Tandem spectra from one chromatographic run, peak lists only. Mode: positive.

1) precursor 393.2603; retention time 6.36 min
-----
81.0699 / 19
99.0459 / 17
108.0192 / 18
114.0879 / 20
120.0914 / 21
133.0873 / 25
149.0240 / 26
149.0923 / 35
171.1023 / 22
175.1104 / 20
180.1071 / 19
207.1195 / 22
209.1243 / 18
211.1704 / 34
227.2026 / 19
269.1344 / 17
349.3773 / 25
351.1327 / 20
357.3521 / 18
377.3331 / 23
391.6912 / 19
393.2590 / 100
-----

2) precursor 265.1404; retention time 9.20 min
-----
95.0896 / 17
97.0636 / 9
117.9616 / 11
118.9678 / 17
165.1133 / 9
167.1041 / 5
171.1216 / 17
196.0587 / 14
199.1243 / 12
206.1023 / 18
208.1280 / 8
209.1100 / 8
220.1120 / 12
222.1400 / 9
248.1648 / 6
249.1052 / 10
249.1526 / 14
265.1405 / 100
-----

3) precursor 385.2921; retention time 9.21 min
-----
140.1485 / 5
154.0968 / 5
166.0983 / 5
172.0983 / 7
176.0827 / 6
190.0128 / 5
205.2073 / 6
270.0160 / 4
287.0850 / 7
317.1982 / 6
325.3331 / 5
339.3471 / 5
350.2068 / 4
351.2120 / 5
366.3337 / 5
367.2780 / 5
367.3328 / 7
383.2361 / 5
383.2727 / 6
383.3228 / 11
383.4540 / 6
385.2924 / 100
-----

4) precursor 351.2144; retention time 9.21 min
-----
85.0999 / 18
86.0673 / 15
89.0591 / 34
90.9749 / 12
153.1013 / 14
156.1096 / 11
179.1082 / 14
184.2206 / 11
191.0941 / 14
195.1164 / 14
223.2111 / 13
226.0865 / 11
226.9512 / 11
245.1614 / 15
276.1660 / 12
290.0974 / 12
333.2061 / 24
333.3047 / 20
335.2779 / 82
336.2778 / 13
349.1977 / 76
351.2132 / 100
-----

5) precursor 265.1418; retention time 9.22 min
-----
124.0916 / 19
139.0375 / 22
163.0837 / 12
164.1033 / 11
186.1116 / 15
189.1342 / 25
196.0700 / 15
207.1370 / 11
209.1102 / 15
221.1162 / 20
223.1280 / 11
224.1447 / 15
224.9521 / 10
231.0577 / 14
239.0614 / 13
245.9277 / 2
246.1803 / 13
248.0773 / 16
249.1452 / 23
265.1401 / 100
-----

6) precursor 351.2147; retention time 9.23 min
-----
89.0624 / 9
133.0829 / 9
177.1131 / 8
183.0542 / 8
186.1171 / 7
191.1079 / 9
200.0317 / 8
217.0731 / 7
234.1261 / 8
251.1461 / 9
266.1881 / 8
289.1401 / 11
307.1285 / 8
333.1641 / 9
333.2064 / 12
333.2971 / 9
335.2789 / 23
336.2014 / 15
349.1519 / 26
349.1950 / 40
349.3369 / 8
351.2141 / 100
-----

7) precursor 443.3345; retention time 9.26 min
-----
89.0623 / 7
97.0656 / 6
127.1106 / 8
163.9124 / 9
164.1543 / 7
174.0993 / 7
205.0821 / 6
212.0789 / 6
249.1746 / 6
252.1426 / 8
254.1036 / 7
270.0945 / 7
390.2107 / 7
390.7213 / 8
399.2714 / 9
424.7553 / 8
429.3813 / 6
437.2357 / 9
441.1967 / 11
441.3198 / 12
441.3733 / 6
443.3351 / 100
-----

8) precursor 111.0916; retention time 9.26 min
-----
110.0691 / 73
111.0441 / 20
111.0649 / 32
111.0925 / 100
111.1493 / 9
-----

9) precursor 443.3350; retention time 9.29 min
-----
83.0872 / 6
87.0420 / 7
135.1156 / 7
195.0719 / 7
202.1657 / 7
204.9937 / 6
227.1250 / 6
233.0717 / 5
291.0633 / 5
300.1688 / 7
305.1352 / 6
360.1841 / 5
373.2378 / 6
380.7028 / 6
382.3492 / 6
390.7055 / 6
399.2434 / 5
407.2355 / 5
409.2479 / 5
413.2108 / 6
441.3123 / 6
443.3318 / 100
-----

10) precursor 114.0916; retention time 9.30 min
-----
113.0711 / 11
113.1090 / 10
114.0912 / 100
-----

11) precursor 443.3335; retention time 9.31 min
-----
95.0606 / 8
148.0928 / 6
183.0325 / 5
228.1717 / 6
232.1074 / 7
251.1364 / 6
253.2580 / 9
258.0482 / 6
275.1031 / 5
285.0975 / 6
303.2696 / 5
329.0404 / 5
357.1006 / 6
358.0968 / 5
399.1638 / 5
399.2790 / 5
405.3960 / 5
424.3289 / 6
441.1892 / 5
441.2965 / 9
441.3432 / 12
443.3359 / 100
-----

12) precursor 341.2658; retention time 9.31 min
-----
140.0685 / 14
151.0346 / 10
156.1369 / 13
185.1283 / 14
189.0029 / 11
216.9236 / 13
217.1784 / 11
236.1165 / 11
240.1537 / 11
252.8721 / 11
266.1489 / 11
281.0637 / 11
284.2992 / 13
288.2110 / 19
298.0404 / 13
299.0159 / 13
301.2099 / 13
323.0742 / 12
329.2243 / 15
339.1787 / 14
339.3359 / 12
341.2663 / 100
-----

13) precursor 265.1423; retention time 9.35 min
-----
161.1270 / 10
164.0472 / 12
165.1168 / 13
180.0272 / 9
182.0870 / 9
194.0735 / 8
196.0783 / 8
207.1111 / 12
207.1323 / 11
219.1457 / 9
230.1640 / 7
240.1507 / 7
244.1289 / 12
246.1615 / 4
247.1293 / 7
248.1398 / 9
249.1053 / 11
249.1430 / 17
265.1402 / 100
-----

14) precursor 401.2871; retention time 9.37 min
-----
155.1152 / 5
163.0024 / 4
163.1446 / 4
168.0719 / 4
173.1353 / 4
178.9965 / 4
199.0755 / 7
203.0628 / 3
205.1646 / 4
230.1852 / 4
242.8416 / 4
267.1554 / 5
284.1719 / 3
288.1976 / 3
299.1672 / 4
309.9954 / 5
335.1879 / 3
356.1584 / 4
387.1299 / 4
399.2445 / 4
399.3068 / 100
401.2870 / 53
-----

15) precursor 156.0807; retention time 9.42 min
-----
113.1091 / 3
115.9637 / 13
138.0663 / 7
139.0773 / 2
156.0795 / 100
-----

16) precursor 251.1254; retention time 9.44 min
-----
93.0688 / 20
100.0735 / 15
121.0608 / 17
139.1242 / 14
141.0796 / 13
150.1052 / 13
172.0956 / 10
184.9795 / 11
195.0941 / 5
196.0671 / 15
215.9496 / 5
216.1220 / 13
233.1565 / 13
234.0955 / 15
234.1411 / 21
235.1308 / 4
237.9529 / 2
251.1274 / 100
-----

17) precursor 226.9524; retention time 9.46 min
-----
90.9764 / 100
119.9783 / 28
127.0747 / 44
127.9839 / 39
129.0883 / 40
139.9862 / 35
143.9633 / 66
154.0992 / 29
158.9671 / 45
161.0893 / 41
167.1402 / 56
174.1386 / 60
181.1226 / 46
184.9823 / 29
185.9787 / 47
186.1170 / 66
186.9805 / 41
191.1793 / 53
200.2032 / 45
209.1533 / 47
211.1360 / 41
226.9524 / 50
-----

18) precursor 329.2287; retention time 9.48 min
-----
84.0833 / 17
90.9749 / 10
135.0047 / 12
148.0832 / 11
158.9767 / 9
188.1430 / 11
193.0917 / 9
200.1075 / 9
204.1095 / 10
207.1198 / 9
247.8832 / 9
261.1328 / 11
268.2711 / 9
269.0075 / 8
272.1566 / 11
274.1609 / 10
289.2211 / 10
293.2005 / 8
311.2292 / 9
313.1958 / 8
327.2324 / 8
329.2324 / 100
-----

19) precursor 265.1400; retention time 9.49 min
-----
145.0986 / 11
148.0759 / 17
153.1973 / 1
159.1146 / 10
165.1123 / 28
175.1501 / 15
181.0504 / 8
181.1039 / 13
191.1545 / 12
192.1040 / 8
196.0617 / 11
207.1169 / 8
209.1216 / 13
210.1060 / 13
211.1476 / 10
220.1417 / 9
233.9861 / 16
249.1485 / 14
251.9973 / 8
265.1404 / 100
-----

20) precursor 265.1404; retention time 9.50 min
-----
90.0612 / 18
99.0419 / 22
100.0714 / 16
145.0888 / 26
165.0953 / 32
165.1132 / 20
172.1007 / 19
186.1168 / 20
205.1159 / 19
207.0981 / 31
207.1367 / 36
208.1795 / 15
209.7918 / 7
210.1865 / 24
222.8546 / 22
235.1307 / 19
249.1507 / 37
252.9321 / 9
253.2135 / 15
265.1412 / 100
-----

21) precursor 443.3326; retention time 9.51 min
-----
145.1750 / 9
170.9551 / 10
172.1007 / 11
189.1121 / 9
211.0231 / 9
221.0479 / 8
254.0715 / 9
254.1033 / 7
268.1210 / 10
273.2397 / 8
288.1264 / 7
290.1750 / 7
301.1440 / 8
305.1592 / 8
341.2023 / 7
360.1725 / 7
399.2390 / 8
424.3615 / 10
425.2506 / 8
441.2528 / 11
441.3053 / 17
443.3345 / 100
-----

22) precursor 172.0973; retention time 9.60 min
-----
102.0621 / 31
130.1725 / 3
132.0696 / 24
133.0667 / 24
172.0986 / 100
-----

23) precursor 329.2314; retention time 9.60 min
-----
127.1107 / 10
155.1027 / 10
158.9645 / 10
205.1161 / 9
209.1189 / 13
238.1094 / 9
249.1273 / 10
258.1248 / 11
258.2207 / 9
259.1703 / 11
261.1263 / 9
267.0318 / 12
277.2174 / 10
278.0522 / 9
290.1617 / 9
297.2139 / 13
305.6841 / 12
311.2250 / 14
327.1787 / 11
327.2146 / 11
327.2484 / 20
329.2292 / 100
-----

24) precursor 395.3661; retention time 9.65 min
-----
85.1017 / 37
89.0604 / 36
111.1177 / 53
138.1060 / 44
139.1547 / 46
218.0582 / 42
226.9521 / 57
242.1635 / 34
254.0950 / 40
275.1591 / 35
275.2791 / 36
325.1967 / 35
329.0486 / 36
337.0729 / 37
355.2022 / 41
357.1757 / 40
377.3260 / 43
379.3065 / 44
393.2102 / 45
393.2378 / 35
393.2531 / 48
395.3618 / 100
-----

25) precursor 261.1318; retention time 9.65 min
-----
90.9749 / 9
106.9907 / 1
109.0735 / 3
109.1046 / 10
146.9121 / 1
154.1312 / 11
163.1242 / 11
186.1130 / 10
201.1437 / 9
203.0769 / 5
204.1009 / 6
206.0910 / 11
212.1453 / 14
218.0934 / 10
219.1369 / 10
220.8589 / 5
232.1226 / 5
233.1778 / 11
244.1227 / 8
259.1319 / 10
259.1863 / 10
261.1318 / 100
-----

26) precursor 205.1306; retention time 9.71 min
-----
87.0438 / 24
101.0631 / 23
111.0947 / 19
123.1146 / 17
130.0847 / 14
131.0427 / 12
144.1016 / 12
145.9547 / 19
148.0807 / 20
152.9980 / 2
162.9026 / 18
163.0989 / 17
163.9607 / 12
164.1033 / 16
164.1237 / 17
165.1120 / 16
166.0957 / 15
178.1234 / 39
188.0912 / 22
189.1177 / 14
196.1284 / 12
205.1311 / 100
-----

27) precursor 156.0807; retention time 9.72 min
-----
97.0793 / 17
113.1070 / 7
114.0689 / 11
138.1037 / 11
156.0795 / 100
-----

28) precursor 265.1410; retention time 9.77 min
-----
97.0637 / 13
122.1043 / 19
124.0828 / 18
126.0303 / 16
147.0906 / 21
147.1171 / 17
153.0842 / 15
154.1264 / 18
165.1134 / 22
172.0905 / 18
181.1708 / 26
192.1068 / 13
199.0067 / 11
206.1368 / 13
207.1276 / 26
247.1139 / 14
247.1358 / 7
249.1426 / 18
249.1871 / 15
250.0822 / 13
263.1414 / 14
265.1421 / 100
-----

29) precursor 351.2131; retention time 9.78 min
-----
89.0611 / 5
98.9867 / 4
133.0852 / 5
151.0934 / 4
158.0856 / 4
178.0933 / 6
213.0324 / 3
216.9237 / 4
217.0818 / 4
240.1446 / 3
283.0537 / 5
283.1574 / 5
285.8131 / 5
291.1956 / 4
308.1500 / 4
311.1866 / 4
333.1998 / 7
333.2953 / 12
335.2806 / 20
349.1600 / 9
349.1967 / 16
351.2141 / 100
-----

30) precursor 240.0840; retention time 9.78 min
-----
87.0463 / 17
112.0944 / 12
124.0872 / 14
142.1562 / 18
158.0793 / 16
163.0862 / 19
172.0970 / 85
184.2071 / 9
186.2255 / 16
198.1214 / 20
200.2341 / 7
221.1073 / 13
223.1488 / 17
224.1180 / 10
240.0834 / 100
-----

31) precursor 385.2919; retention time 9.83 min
-----
94.0688 / 5
139.0727 / 5
191.0666 / 6
203.1732 / 4
204.9811 / 5
217.0993 / 5
218.0759 / 5
237.1380 / 4
240.0799 / 5
243.0647 / 5
247.2857 / 3
345.1875 / 5
349.2290 / 5
351.2194 / 6
352.2186 / 7
358.7706 / 6
360.1652 / 4
368.3340 / 5
383.2064 / 6
383.2743 / 6
383.3301 / 11
385.2921 / 100
-----

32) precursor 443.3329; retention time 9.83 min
-----
119.0611 / 5
125.1368 / 5
146.9146 / 6
172.1009 / 5
190.1115 / 6
194.0764 / 6
204.1208 / 5
273.2334 / 4
275.1691 / 7
276.1428 / 4
283.1875 / 4
297.1180 / 4
307.1631 / 5
310.8394 / 5
346.1744 / 6
371.1015 / 5
395.2888 / 6
398.2866 / 5
441.1721 / 5
441.1992 / 6
441.2645 / 5
443.3340 / 100
-----

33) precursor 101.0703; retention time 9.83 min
-----
80.0440 / 18
101.0717 / 100
-----

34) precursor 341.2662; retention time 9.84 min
-----
135.0810 / 19
137.1033 / 20
187.8268 / 15
205.0763 / 20
205.1247 / 21
224.1268 / 14
234.2233 / 17
255.1567 / 17
269.1542 / 19
274.1016 / 15
277.0652 / 18
284.1752 / 14
286.1021 / 16
294.2021 / 14
299.0985 / 17
300.1619 / 19
301.1443 / 19
301.2064 / 18
302.0930 / 16
325.2076 / 20
339.3417 / 19
341.2676 / 100
-----

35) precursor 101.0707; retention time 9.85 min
-----
101.0717 / 100
101.1044 / 6
101.3384 / 8
-----

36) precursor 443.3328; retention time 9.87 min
-----
90.9768 / 7
118.9700 / 7
138.1388 / 10
189.1150 / 8
210.0426 / 7
210.0858 / 9
213.1020 / 7
216.9207 / 8
245.2361 / 8
265.1704 / 9
275.1460 / 10
295.1543 / 8
300.1722 / 8
383.1854 / 8
395.0597 / 7
395.3917 / 7
398.2113 / 8
399.2569 / 8
435.7859 / 8
441.3154 / 12
441.3485 / 9
443.3348 / 100
-----

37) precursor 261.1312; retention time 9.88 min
-----
90.9768 / 9
121.0936 / 13
122.0779 / 2
145.0770 / 18
151.1055 / 8
161.1044 / 8
164.1237 / 18
165.1236 / 13
172.0983 / 13
186.1061 / 14
187.0810 / 8
187.1273 / 5
192.0654 / 10
200.1277 / 14
203.1279 / 17
205.1304 / 13
212.0904 / 17
227.1653 / 15
233.8979 / 14
245.0929 / 10
259.2825 / 9
261.1312 / 100
-----

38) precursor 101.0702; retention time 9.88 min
-----
82.9351 / 24
101.0704 / 100
-----

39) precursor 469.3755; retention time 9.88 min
-----
148.0034 / 24
152.0332 / 26
172.0974 / 24
214.2440 / 25
216.9207 / 29
225.1155 / 22
226.9512 / 33
227.0231 / 21
240.0830 / 25
254.1046 / 40
267.1521 / 28
269.1216 / 27
321.1299 / 25
341.1953 / 26
385.2078 / 22
422.8848 / 24
455.2253 / 25
466.5379 / 56
467.3972 / 37
467.4427 / 22
467.5369 / 24
469.3768 / 100
-----

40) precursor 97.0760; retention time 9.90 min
-----
97.0763 / 100
97.1616 / 15
97.3007 / 5
-----

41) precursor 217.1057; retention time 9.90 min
-----
82.9405 / 20
90.9749 / 32
145.0817 / 18
147.0953 / 17
158.0755 / 6
158.9566 / 13
159.0719 / 31
159.1145 / 17
175.1158 / 26
178.1171 / 16
188.0802 / 23
200.0962 / 14
201.1211 / 29
217.1052 / 100
-----

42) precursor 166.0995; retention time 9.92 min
-----
84.0650 / 12
86.0580 / 11
87.0420 / 20
87.0605 / 21
106.9043 / 10
107.0092 / 8
107.0590 / 8
108.0048 / 8
109.0486 / 10
109.0739 / 19
118.8486 / 3
123.0904 / 9
124.0384 / 9
124.0873 / 69
125.0834 / 26
125.1457 / 6
126.0972 / 9
148.0848 / 30
148.1098 / 2
149.0762 / 15
150.0906 / 11
166.0992 / 100
-----

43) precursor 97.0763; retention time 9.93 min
-----
96.0556 / 17
97.0479 / 11
97.0760 / 100
97.0969 / 6
-----

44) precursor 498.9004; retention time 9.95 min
-----
90.9787 / 22
158.9634 / 35
186.1115 / 22
190.0621 / 18
226.9516 / 100
242.0337 / 30
254.1010 / 22
254.1352 / 23
267.1576 / 24
268.1237 / 25
268.1609 / 24
308.8762 / 22
315.1690 / 19
320.8698 / 20
328.1971 / 19
331.1209 / 20
342.0955 / 36
362.9231 / 44
409.1634 / 21
430.9066 / 18
456.3627 / 20
497.2766 / 19
-----

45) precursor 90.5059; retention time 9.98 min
-----
77.9981 / 19
78.9997 / 19
79.0180 / 36
79.9960 / 9
80.0173 / 12
83.9957 / 10
87.0035 / 65
88.0034 / 45
88.0227 / 100
89.0012 / 26
-----

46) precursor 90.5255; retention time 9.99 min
-----
77.9983 / 10
79.0178 / 57
79.0495 / 6
87.0038 / 80
88.0031 / 47
88.0227 / 100
89.0055 / 28
-----

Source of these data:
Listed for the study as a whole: Homo sapiens, environmental samples
Acquired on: maXis
Preparation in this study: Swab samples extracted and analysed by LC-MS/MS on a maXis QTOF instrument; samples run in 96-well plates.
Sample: material: house floor surface
Data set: Amazon skin and environmental samples
Keywords: Amazon, skin, environment
